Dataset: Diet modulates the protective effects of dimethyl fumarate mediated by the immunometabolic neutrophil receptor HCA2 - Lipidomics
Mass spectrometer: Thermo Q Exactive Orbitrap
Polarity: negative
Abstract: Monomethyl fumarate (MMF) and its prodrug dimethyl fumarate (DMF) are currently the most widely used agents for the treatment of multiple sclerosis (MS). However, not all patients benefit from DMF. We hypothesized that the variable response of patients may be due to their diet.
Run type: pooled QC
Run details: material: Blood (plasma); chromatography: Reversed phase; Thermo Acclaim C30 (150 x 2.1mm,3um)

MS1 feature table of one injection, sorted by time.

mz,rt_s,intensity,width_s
1732.229,777,9.6e4,19
1779.243,780,6.9e5,19
836.581,780,3.7e5,32
890.568,780,3.6e5,30
2611.762,780,3.4e5,23
2566.840,780,3.3e5,16
2634.819,780,2.3e5,9
1237.817,780,1.8e5,13
855.746,780,1.8e5,19
1770.203,780,1.6e5,23
788.563,780,1.6e5,12
937.660,780,1.4e5,16
1750.168,780,1.4e5,13
1080.784,780,1.0e5,27
991.634,782,8.9e5,20
1892.160,782,5.8e5,20
1847.226,782,3.8e5,16
982.598,782,2.7e5,23
1916.219,782,2.1e5,13
2703.811,782,2.0e5,12
2748.741,782,1.9e5,12
2679.751,782,1.7e5,23
1746.156,782,1.6e5,27
985.573,782,1.6e5,25
1030.555,782,1.6e5,27
1773.172,782,1.3e5,30
1838.196,782,1.3e5,23
892.642,782,1.1e5,16
810.566,782,1.1e5,16
1818.158,782,1.1e5,19
1697.250,782,5.8e4,20
908.639,786,6.9e5,19
1172.545,786,5.8e5,25
1059.622,786,4.2e5,23
1960.146,786,3.0e5,16
1050.586,786,2.6e5,30
958.556,786,2.5e5,19
1127.610,786,2.2e5,23
1026.543,786,1.9e5,23
917.585,786,1.8e5,39
